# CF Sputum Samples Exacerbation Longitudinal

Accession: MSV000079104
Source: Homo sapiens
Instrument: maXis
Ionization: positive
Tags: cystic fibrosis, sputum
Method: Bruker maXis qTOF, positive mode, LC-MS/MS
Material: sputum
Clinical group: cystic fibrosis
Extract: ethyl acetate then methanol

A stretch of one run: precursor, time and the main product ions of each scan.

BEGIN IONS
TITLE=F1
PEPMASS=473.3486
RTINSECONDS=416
117.0720 6
133.0898 5
135.0045 6
181.0263 7
206.9058 5
239.1721 8
255.1172 6
256.1100 7
274.1674 6
277.0982 6
282.8726 7
314.8833 6
321.2044 6
321.6790 7
332.8831 6
337.2054 6
362.0316 6
369.1283 6
381.2012 8
383.1933 6
392.8568 7
393.8356 6
400.1166 7
404.2195 6
406.8406 6
416.4019 10
432.8850 6
473.3494 100
END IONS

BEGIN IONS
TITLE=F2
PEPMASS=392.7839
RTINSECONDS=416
102.0910 57
149.0291 52
179.0049 61
194.9402 61
246.2817 63
253.7142 58
270.1684 59
290.1319 99
298.1667 53
312.9142 65
313.2032 71
321.2174 64
321.3792 65
322.2218 78
325.2512 65
329.1608 61
330.9216 51
331.2243 51
332.4040 51
340.2368 65
343.8766 54
345.2361 53
354.9137 56
355.2475 70
357.2315 100
372.2704 82
378.3583 58
391.2320 51
END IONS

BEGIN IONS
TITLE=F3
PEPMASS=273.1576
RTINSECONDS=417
99.9885 44
102.9268 63
105.0704 61
118.9171 100
136.9327 81
145.9306 45
149.0655 75
157.9739 58
174.9560 53
184.9055 67
188.9242 51
188.9707 58
190.9677 46
190.9924 61
194.9736 51
210.9532 47
210.9792 43
212.0038 63
212.9263 65
214.9144 45
215.9485 59
216.9427 49
216.9909 46
230.9341 43
234.9496 58
260.9226 53
261.9137 55
261.9395 62
END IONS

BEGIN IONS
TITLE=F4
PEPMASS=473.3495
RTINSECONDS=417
201.0872 26
230.9310 14
236.1653 15
262.9131 18
289.8913 15
304.8674 13
310.8912 22
320.8870 13
321.2044 12
322.9474 12
327.1743 15
327.8802 18
337.2072 13
351.1407 12
359.1858 19
360.1973 14
361.8763 13
373.2579 12
380.8205 15
381.6988 16
396.8470 25
405.8216 14
407.8407 14
413.3049 11
424.0432 14
432.8712 11
471.2591 10
473.3513 100
END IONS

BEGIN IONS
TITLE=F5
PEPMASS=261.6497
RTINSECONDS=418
106.9598 24
134.9433 28
136.9386 33
144.0017 25
154.9443 19
157.9389 27
167.0148 25
168.9261 31
170.9705 25
173.9264 26
174.9331 34
178.9104 30
182.9890 20
191.9453 24
193.9162 27
198.9621 23
200.9296 54
201.9265 24
210.9648 22
215.0312 20
219.9384 26
228.9692 21
236.9484 100
239.9330 23
245.1244 31
254.9583 39
258.8820 21
259.9606 21
END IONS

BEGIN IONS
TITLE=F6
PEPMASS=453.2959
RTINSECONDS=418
163.1536 15
166.0850 17
213.9760 14
223.9827 18
250.9227 13
261.9169 20
301.1018 17
311.1474 13
317.1723 14
317.2290 19
321.2134 14
330.8492 16
339.2209 26
340.2180 16
345.1880 13
354.8763 14
360.8851 17
364.0793 15
364.2578 15
367.3486 14
370.8941 15
372.8850 14
388.9049 15
399.8459 18
405.7815 21
431.3529 14
433.3185 13
453.2948 100
END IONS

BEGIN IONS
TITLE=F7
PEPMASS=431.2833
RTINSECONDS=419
151.1160 10
158.9678 18
163.0138 12
194.1907 10
199.0323 15
238.0193 10
240.9359 11
266.2539 10
281.0947 11
295.1741 10
311.2960 85
312.2986 39
312.9155 14
320.2029 12
330.9222 11
332.8540 12
332.8904 11
335.8527 15
339.2422 10
350.8613 11
364.2616 10
369.9049 10
370.8931 11
412.0072 11
417.8733 11
428.7898 14
429.3200 100
431.2859 75
END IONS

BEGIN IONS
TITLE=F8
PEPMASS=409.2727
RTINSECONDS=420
184.0741 59
192.9502 41
222.0864 58
295.2061 47
296.1871 41
298.2286 48
300.9189 42
304.1208 48
310.9232 56
315.1588 42
321.2113 41
331.2475 52
335.1892 43
336.8732 59
337.2031 67
344.0870 41
345.2016 80
352.8853 68
355.2137 41
355.2700 48
364.2160 41
368.8913 52
370.8831 73
375.0441 53
375.2523 48
378.0448 55
391.7766 45
409.2679 100
END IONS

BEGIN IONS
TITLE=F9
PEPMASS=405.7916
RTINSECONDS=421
133.0852 40
177.1141 61
184.0728 80
222.0182 45
278.1162 40
280.8778 47
303.2225 46
310.9163 46
313.2045 48
315.6678 40
321.2152 41
339.2230 79
340.2277 66
343.1926 97
344.2088 41
349.7622 47
355.2588 58
355.7661 40
356.2610 41
357.2293 55
364.2704 50
364.3314 50
364.7594 100
373.2195 50
373.2635 78
373.7579 50
388.1374 47
403.2535 42
END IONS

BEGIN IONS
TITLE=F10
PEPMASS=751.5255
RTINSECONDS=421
123.1151 6
129.0524 6
133.0874 6
147.1110 5
164.0155 5
184.0749 40
185.0767 10
207.1119 7
250.1194 5
310.1898 5
321.6611 6
337.2766 5
361.2784 7
379.0477 6
389.3142 5
413.2685 5
606.7737 6
610.5446 5
614.8698 5
641.7922 5
645.1747 5
667.7015 6
692.7504 7
708.5141 5
747.6127 8
748.5762 5
749.6274 5
751.5235 100
END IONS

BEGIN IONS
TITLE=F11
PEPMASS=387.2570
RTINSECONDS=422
133.0898 55
167.0353 40
216.9645 43
233.9592 50
249.1321 41
264.1699 57
265.8741 55
292.8945 53
300.1874 40
302.8969 40
320.9156 40
337.0281 49
340.4125 48
340.9011 40
348.8844 43
355.2475 52
356.1821 43
356.2573 42
357.9082 40
358.0626 44
364.2702 60
364.7594 55
365.2727 52
365.4134 50
366.7614 40
369.2216 45
373.7733 60
385.3011 100
END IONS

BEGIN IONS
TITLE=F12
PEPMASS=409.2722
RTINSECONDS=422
105.1174 47
161.1313 41
184.0726 78
215.1800 40
264.8853 51
284.6864 53
292.9051 50
297.2458 44
305.1392 43
306.8479 44
310.9251 50
313.2080 42
314.2078 43
322.2119 47
337.2147 100
340.2271 49
345.2114 44
346.2315 40
364.2529 67
368.1997 62
370.8831 67
371.2803 49
373.2579 49
374.2814 53
379.7804 63
384.1718 43
386.9111 52
401.8422 42
END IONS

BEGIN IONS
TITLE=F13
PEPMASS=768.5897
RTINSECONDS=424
110.1050 14
146.9855 12
148.9975 12
163.9987 12
184.0744 100
194.9986 17
341.3036 12
344.1830 14
350.9170 10
359.2461 11
362.2853 15
388.3021 13
403.8634 10
508.3792 11
560.3267 15
565.1990 10
580.5081 10
617.2013 11
624.7943 10
627.5437 12
628.5508 10
639.7368 10
672.2450 10
704.3118 15
709.5261 29
710.5165 20
712.5381 10
723.4864 11
END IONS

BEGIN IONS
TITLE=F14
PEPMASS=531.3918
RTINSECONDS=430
104.1077 2
145.0065 2
171.0121 2
232.9315 2
250.9479 2
262.9164 1
266.8941 2
285.1768 2
300.8947 1
337.2254 1
342.2657 2
345.9501 2
349.1967 3
352.2567 2
358.6956 2
365.1928 2
366.1290 1
374.9902 1
401.1762 2
406.8125 2
416.8040 2
425.9469 2
437.9650 2
438.2708 2
465.3459 2
529.4153 2
529.8095 1
531.3928 100
END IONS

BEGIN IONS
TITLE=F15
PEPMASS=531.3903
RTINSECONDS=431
104.1016 9
193.0857 5
248.1969 6
262.9196 7
291.1328 6
310.8947 8
335.1710 7
342.8698 6
354.8687 5
367.1007 9
368.8836 7
372.7736 8
378.1919 5
398.8239 4
400.8415 5
405.1724 5
418.3494 9
434.8070 8
441.4137 5
445.9201 4
447.8175 6
457.9525 12
464.3461 9
473.3198 8
475.3116 5
507.8229 6
526.5508 5
531.3896 100
END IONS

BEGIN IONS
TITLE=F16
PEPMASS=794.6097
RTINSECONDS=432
112.1189 34
123.1239 28
146.9831 29
157.1271 38
164.0089 34
172.0574 32
184.0746 100
184.1134 32
421.2936 31
585.8043 28
602.8826 27
605.7103 28
606.5505 52
607.5484 52
607.5843 26
611.5470 32
612.5033 26
638.7808 31
642.7253 25
649.7628 37
653.5417 28
654.5606 29
656.5734 26
735.5107 57
736.5261 34
738.5852 29
792.5862 25
794.6068 62
END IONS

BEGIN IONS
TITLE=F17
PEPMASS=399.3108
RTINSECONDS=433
123.1239 11
136.9307 10
162.9376 9
180.9578 10
184.0713 8
188.9187 10
217.1100 10
240.0378 12
245.8571 12
253.9107 10
264.2864 11
270.2665 9
288.9331 9
295.1998 11
300.9258 11
302.9107 11
312.8864 10
313.2073 22
314.2126 9
314.8850 8
319.2030 11
331.2198 21
332.8976 10
335.8636 12
369.8743 9
374.8938 10
394.3651 10
399.3116 100
END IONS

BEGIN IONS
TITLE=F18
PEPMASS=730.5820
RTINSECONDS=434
123.1173 18
152.1183 19
158.9635 19
163.1536 19
184.0764 44
195.0042 19
265.2579 18
266.2994 19
308.2967 18
337.2754 64
338.1068 24
338.2765 73
339.2958 100
392.2994 18
572.7565 19
591.5069 19
591.5747 18
593.5949 20
602.7506 20
604.7311 18
604.7850 20
618.6855 29
630.7355 20
668.5085 20
669.4890 20
669.5387 26
684.8008 17
728.1296 20
END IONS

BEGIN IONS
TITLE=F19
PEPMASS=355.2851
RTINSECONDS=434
108.0576 46
135.1179 45
142.9337 30
162.9274 28
184.0729 55
217.1170 57
220.9431 35
222.9105 49
240.9297 39
248.9367 50
254.9075 34
256.8830 50
276.8999 31
278.9034 31
279.8847 35
292.8570 31
294.9041 87
296.9034 36
298.1908 49
299.6841 30
303.2156 56
308.9168 68
310.9368 66
312.1979 37
312.9180 54
331.2112 41
332.9303 38
355.2830 100
END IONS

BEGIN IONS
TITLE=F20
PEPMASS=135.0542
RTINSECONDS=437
59.9391 5
92.0471 27
106.0642 24
116.9299 7
120.0816 86
121.0875 100
END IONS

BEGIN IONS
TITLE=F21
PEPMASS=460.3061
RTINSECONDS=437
156.1432 29
168.1071 26
174.1469 21
269.2304 21
288.1691 26
291.0989 21
304.9077 29
318.8510 23
319.1852 39
325.3102 22
339.2179 26
339.2495 25
343.1942 34
354.8800 21
357.2346 21
367.1999 21
370.8395 20
372.8543 29
382.8944 19
384.4098 22
390.7846 21
391.7648 29
394.8705 20
396.8271 23
397.1602 22
424.8098 22
434.8651 22
460.3041 100
END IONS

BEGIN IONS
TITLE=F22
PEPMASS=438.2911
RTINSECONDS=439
162.1358 24
171.1189 25
223.9648 28
316.9810 26
319.1959 31
325.1498 23
326.0844 22
326.8575 29
327.1023 23
331.9179 30
340.2106 27
355.8967 26
361.3730 39
362.8613 26
365.2422 25
369.9547 28
370.2074 27
370.3414 24
377.2288 25
379.1756 22
380.0635 34
380.8904 29
393.2868 30
403.2637 29
408.8743 26
430.8116 25
436.3023 29
438.2877 100
END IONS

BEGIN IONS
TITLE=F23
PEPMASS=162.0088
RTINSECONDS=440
98.9603 32
115.0566 46
116.9321 45
120.0844 38
121.0875 29
123.0025 42
124.9748 63
131.0678 52
133.9775 59
134.0985 44
135.1053 21
140.0338 43
142.9861 51
144.0808 52
145.0784 100
146.0899 58
147.0869 35
149.1287 76
END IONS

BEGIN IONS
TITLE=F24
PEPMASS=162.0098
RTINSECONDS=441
101.9483 39
104.0509 18
106.0663 41
107.0730 31
121.0262 47
133.9798 63
135.1055 53
137.0588 39
138.9709 44
145.0808 41
146.0832 100
148.1097 43
149.1186 43
END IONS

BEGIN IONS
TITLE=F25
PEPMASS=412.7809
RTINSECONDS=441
162.9478 28
163.0167 24
163.9554 26
167.1048 29
231.1246 27
238.1114 27
258.0629 23
262.9164 25
302.8969 23
312.0432 32
318.8759 24
319.2039 23
321.2154 39
322.2289 39
327.2256 25
330.3172 31
331.2129 44
332.3169 24
337.2132 52
339.2268 100
343.3970 29
350.8848 25
357.2354 25
363.2187 47
372.7778 23
381.2789 24
381.7804 27
392.7876 26
END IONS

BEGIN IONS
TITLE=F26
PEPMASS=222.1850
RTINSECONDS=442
101.9503 33
116.9364 39
117.9285 24
122.0640 53
124.9459 35
134.9414 58
138.9620 32
140.9557 34
142.9551 43
145.0640 39
150.9668 41
152.9556 36
154.9542 42
158.9694 100
158.9891 41
159.9789 37
176.9825 30
178.1140 39
181.9352 10
194.9069 44
198.9565 15
212.9176 13
END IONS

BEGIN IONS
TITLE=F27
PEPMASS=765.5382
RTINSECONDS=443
104.1057 15
111.1139 15
164.0063 15
184.0737 13
203.1754 20
285.2810 14
341.3128 19
540.7845 14
579.5495 16
585.8188 17
598.5170 15
605.7691 13
624.6898 13
628.5757 17
637.7349 19
641.2025 19
643.7147 15
661.2068 19
661.2682 15
680.7498 13
682.3396 16
707.5016 30
708.5170 15
709.5151 17
710.5557 15
728.7097 14
762.5258 15
765.5365 100
END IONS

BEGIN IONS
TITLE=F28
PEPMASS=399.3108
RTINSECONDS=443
97.0962 16
161.9585 13
162.9503 15
164.0879 14
172.9514 14
180.9567 18
181.0477 15
184.0702 13
185.0760 15
194.9930 13
198.9696 15
244.8720 21
283.2644 15
295.1993 14
299.9081 16
304.8987 13
312.8821 16
313.2037 31
314.8515 15
320.8870 15
331.2164 38
333.2608 15
348.2156 14
353.8834 19
357.8631 15
367.8599 13
378.2693 16
399.3152 100
END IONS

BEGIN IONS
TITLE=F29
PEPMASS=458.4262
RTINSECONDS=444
156.1382 23
157.1495 26
162.9478 23
172.9435 27
174.1526 100
192.1604 34
197.1332 26
241.9726 28
246.9005 28
253.1470 28
281.8927 29
319.1994 32
322.8401 30
325.3146 34
339.2203 25
343.2016 24
344.0058 26
345.2435 31
346.2093 27
349.2488 23
356.8322 23
358.8765 29
361.1952 24
369.3425 30
382.3717 27
403.1838 25
413.0056 26
438.8626 24
END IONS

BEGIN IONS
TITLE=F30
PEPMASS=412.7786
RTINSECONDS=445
109.0966 28
184.0777 46
193.1300 24
223.0633 28
236.0124 25
267.2941 27
295.1878 24
314.2020 23
316.8818 23
319.1920 51
321.2135 29
327.2390 30
335.8672 24
336.8549 37
337.2048 39
339.2264 100
345.2065 43
353.1762 28
353.8759 40
360.7490 24
365.2461 23
366.8643 30
372.2686 23
380.2692 36
386.8974 39
388.9011 27
393.2671 27
405.7895 31
END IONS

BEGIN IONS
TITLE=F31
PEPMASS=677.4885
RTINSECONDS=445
121.1006 6
234.9039 5
264.2688 5
317.2716 7
336.1482 5
348.3010 4
374.8591 4
389.8134 8
400.3356 6
424.8181 5
425.2489 6
448.7951 6
466.7594 5
474.8301 5
498.7194 6
514.3377 6
533.7865 5
534.7663 5
554.2659 5
568.2833 7
608.0048 5
614.7908 5
625.8095 5
630.0635 5
652.3475 7
656.6448 4
675.3188 7
677.4882 100
END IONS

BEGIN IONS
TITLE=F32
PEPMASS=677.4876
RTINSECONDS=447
184.0713 6
263.1391 8
292.9218 6
402.7204 5
409.2688 3
460.2638 4
464.8651 5
474.8345 3
486.2296 6
496.7924 4
502.3750 4
518.8113 4
526.7472 4
532.8213 4
536.7103 5
538.5376 3
553.0859 4
575.0116 5
589.6449 5
590.7762 4
595.3029 6
611.7697 5
629.0499 6
647.0920 5
663.0197 5
671.2443 3
675.1119 4
677.4871 100
END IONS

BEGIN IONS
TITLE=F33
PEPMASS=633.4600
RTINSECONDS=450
226.9520 19
265.2838 9
318.9008 11
402.8762 14
411.1956 10
411.8335 11
426.8345 11
462.2299 13
463.2917 11
476.7924 15
477.8707 15
485.5409 14
487.2043 9
490.3723 10
491.8101 13
494.8276 12
507.1548 10
508.8100 10
530.7744 17
544.2844 11
549.8331 12
563.0388 11
578.7640 13
591.1101 11
599.2524 11
607.7644 11
613.4050 10
633.4598 100
END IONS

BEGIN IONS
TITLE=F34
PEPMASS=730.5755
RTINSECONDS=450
109.0986 21
121.1028 34
123.0422 28
127.1176 33
163.1495 29
165.1297 25
183.1721 26
184.0776 31
191.1795 31
227.7544 23
247.2435 29
273.1732 20
308.0518 25
331.2620 21
337.2766 96
339.2939 100
340.2962 51
359.1292 22
392.3016 21
393.3026 27
433.2232 39
536.5074 22
588.5677 21
590.5779 24
591.5449 25
601.2711 24
620.8060 25
728.6023 22
END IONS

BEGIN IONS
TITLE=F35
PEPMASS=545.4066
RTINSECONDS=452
158.9660 4
161.9661 3
169.2055 4
184.9975 3
219.1363 4
293.2420 3
296.2077 5
305.1768 3
331.2164 4
345.2065 3
384.8665 4
385.9878 4
409.8568 4
412.8559 4
414.8357 4
426.8387 3
443.1674 4
444.8475 3
452.1871 4
455.3200 5
464.3465 5
465.3501 3
476.8141 3
479.2465 3
481.7855 4
499.2662 4
502.2858 4
545.4089 100
END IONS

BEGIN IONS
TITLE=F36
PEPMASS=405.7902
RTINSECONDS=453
184.0774 35
253.1344 39
260.1324 51
274.1674 43
286.1759 33
312.8418 39
312.8805 38
318.9257 35
319.2053 85
321.2121 82
322.2133 45
326.1994 37
330.9216 35
331.2221 60
332.0049 33
339.2227 100
340.2141 54
341.2373 37
343.0615 35
343.2080 38
348.9922 32
357.2390 58
358.2295 44
360.8889 37
373.2656 37
383.9729 56
385.2492 34
396.1614 36
END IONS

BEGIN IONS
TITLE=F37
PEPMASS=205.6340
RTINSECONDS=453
99.9367 32
112.9930 44
114.9179 47
122.0640 36
124.0133 32
129.0230 35
131.0047 100
132.0083 42
132.9268 35
145.0161 36
150.0122 17
156.9400 49
168.9545 37
176.1407 48
181.9513 56
182.9815 56
184.9839 42
191.9425 53
192.9641 45
203.9307 37
END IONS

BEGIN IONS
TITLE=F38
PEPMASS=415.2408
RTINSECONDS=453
116.9665 34
135.0554 36
135.1202 34
136.9330 32
141.1642 32
174.9515 40
228.0398 32
240.0352 34
250.9416 31
278.9001 34
294.8733 32
295.1986 81
296.2046 32
313.2076 81
314.2142 46
315.2083 36
321.2167 71
325.2619 34
331.2191 100
335.8490 32
339.2215 69
343.1994 40
344.2008 34
371.2305 46
372.2896 47
375.8424 33
375.8810 36
413.3323 43
END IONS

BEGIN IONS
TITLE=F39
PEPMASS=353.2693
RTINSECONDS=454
109.1028 43
113.0819 32
130.0831 32
131.0054 50
151.1527 30
194.9043 100
196.9265 26
200.9236 33
212.9254 41
216.9821 41
222.9355 39
230.9327 39
249.9338 35
258.8820 39
265.1380 29
270.3026 48
276.8929 66
287.1834 28
288.8925 39
291.9076 34
292.9115 34
294.9077 69
300.9189 33
307.2210 50
308.9012 24
315.2224 44
332.8395 33
332.9739 24
END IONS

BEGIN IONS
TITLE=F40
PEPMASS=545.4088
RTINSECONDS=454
147.0845 17
150.9742 13
152.1527 19
164.0573 19
169.0787 15
184.0729 12
214.0837 15
224.1436 13
232.1697 23
358.9369 14
368.9754 15
387.2988 18
396.3436 12
398.0016 12
421.8452 13
443.1800 12
451.8782 13
453.4788 15
461.7123 18
465.3501 12
476.8358 15
487.9382 18
488.4659 17
490.3723 19
504.3397 13
519.2148 13
543.1196 19
545.4102 100
END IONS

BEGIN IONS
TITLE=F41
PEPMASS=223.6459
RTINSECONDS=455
101.9503 36
102.9474 36
103.0221 48
116.9317 49
120.9496 48
123.9446 45
134.9444 40
140.0809 35
140.9680 37
141.0295 44
143.9611 50
144.0017 40
149.0155 41
153.9747 25
155.9791 45
158.9720 83
162.0140 50
162.1054 50
164.1134 52
172.9985 45
176.9851 45
180.9487 29
183.0079 47
188.9269 31
194.9942 100
198.9593 41
202.9627 28
209.9168 34
END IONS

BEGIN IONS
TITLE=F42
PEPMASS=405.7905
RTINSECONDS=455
109.1028 32
123.1151 39
184.0756 56
185.0760 37
224.1287 36
247.0851 33
269.8904 41
270.1750 38
281.7357 35
292.8876 34
292.9010 32
297.1744 32
319.2024 37
321.2064 41
322.2236 45
331.2402 39
337.2050 53
339.2201 100
340.2207 46
344.2126 33
355.2519 43
357.2397 39
364.2616 34
364.3186 34
367.1904 48
371.9633 36
385.2843 34
385.8705 32
END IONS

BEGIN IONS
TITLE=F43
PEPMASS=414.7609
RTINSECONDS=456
150.1268 23
181.0228 24
213.0541 23
230.9280 23
239.1567 24
258.8980 24
282.9228 27
283.0601 23
295.1987 74
296.2029 21
313.2067 100
314.2056 28
318.2152 21
319.2350 28
321.2144 58
331.2183 69
332.2273 27
337.2054 33
338.7036 27
339.2215 71
345.2263 34
349.2302 32
353.2648 33
357.2389 46
370.8822 23
387.2427 27
392.7835 23
394.3374 24
END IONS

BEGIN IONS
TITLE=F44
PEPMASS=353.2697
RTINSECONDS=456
107.0854 35
113.0333 58
121.1072 43
124.9993 42
132.9337 39
136.9563 45
143.1598 40
182.9298 52
184.0758 48
212.9193 42
227.0409 52
233.1563 39
235.8596 52
238.9567 43
240.9236 45
241.9193 46
242.9170 40
259.8820 44
263.1229 36
276.8922 100
295.8892 43
296.2043 47
310.3125 39
310.9333 48
311.1825 48
313.2080 49
318.9008 83
351.1582 38
END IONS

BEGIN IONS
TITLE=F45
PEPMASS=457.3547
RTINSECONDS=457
95.0907 6
98.9761 5
112.9952 9
117.0936 5
193.0912 4
222.0271 5
261.1155 5
276.1053 5
284.9148 5
293.9752 5
295.1983 49
296.2035 11
312.1558 5
313.2083 42
314.2105 13
321.2222 5
331.2189 60
332.2263 9
333.2382 5
335.2038 5
337.2108 5
339.2287 5
342.9362 5
348.8770 6
367.1817 5
397.3402 5
416.2435 5
457.3528 100
END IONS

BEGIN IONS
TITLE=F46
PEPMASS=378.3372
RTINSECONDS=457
116.9837 51
120.0299 41
149.0121 35
154.9468 35
162.9478 46
192.9779 39
197.0857 55
223.0500 79
224.9189 37
231.1519 36
255.1331 36
274.8962 35
276.9085 51
294.2175 39
294.9007 35
295.2012 100
295.9371 41
311.1934 69
312.1839 39
312.9052 36
313.2077 63
314.0750 43
330.2123 40
331.2148 41
351.2563 36
352.9107 35
360.9040 40
366.9368 35
END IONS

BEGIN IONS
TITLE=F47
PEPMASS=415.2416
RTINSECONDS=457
123.1151 5
131.0031 17
138.0228 5
150.1293 8
211.1007 5
229.1180 7
240.1396 6
247.1383 5
262.9131 6
277.1976 5
295.1995 55
296.2055 16
299.1930 6
306.8688 5
307.1757 5
313.2083 80
314.2080 17
317.2037 7
322.2325 6
324.7489 5
331.2194 100
332.2227 19
334.2280 5
339.2259 9
343.1921 5
349.2274 7
365.2308 6
413.3289 51
END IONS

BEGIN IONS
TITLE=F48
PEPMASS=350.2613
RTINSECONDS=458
95.0863 11
98.9786 7
109.0997 7
112.0287 100
112.9913 7
121.0355 22
125.1373 7
131.0013 62
149.0123 21
175.1174 9
190.9924 7
203.1349 18
212.1327 13
222.1487 7
223.0515 89
224.0573 9
231.1443 80
231.9787 7
239.2315 12
240.1507 8
295.1965 44
296.1976 16
313.2057 67
313.2751 26
314.2088 14
317.1966 10
331.2210 49
350.2642 20
END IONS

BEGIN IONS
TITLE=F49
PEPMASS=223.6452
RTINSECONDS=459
95.0887 13
98.9775 12
100.9929 16
109.1046 9
112.9915 23
115.9614 5
116.9299 6
122.9460 5
127.0054 6
131.0025 100
132.0014 6
134.9414 7
135.9427 6
140.9611 6
141.9551 6
143.0908 8
143.9945 6
149.0148 42
152.9565 5
158.9535 8
166.9350 6
167.0257 12
176.9876 10
180.9475 7
181.0424 8
198.9678 5
199.9909 14
209.1188 7
END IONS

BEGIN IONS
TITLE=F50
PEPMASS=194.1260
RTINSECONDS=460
96.9943 46
98.9773 49
110.0089 50
112.9952 30
119.0029 28
131.0015 100
131.8254 16
134.9467 28
135.9450 36
136.0495 22
136.0727 21
149.0080 72
152.9467 33
181.0558 28
188.0226 50
END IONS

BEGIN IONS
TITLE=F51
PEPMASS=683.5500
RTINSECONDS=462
105.1113 27
158.9621 21
288.9128 24
316.0604 16
353.2686 100
354.2805 15
382.8427 16
402.0457 18
416.8934 17
421.2323 18
425.1668 18
452.8645 17
460.8831 26
479.0940 14
484.8219 16
498.8172 18
499.1995 24
508.8235 17
512.1690 14
526.8112 18
567.1785 35
570.5249 24
583.2734 21
598.0010 28
598.7473 19
612.2226 18
627.1196 16
639.3342 16
END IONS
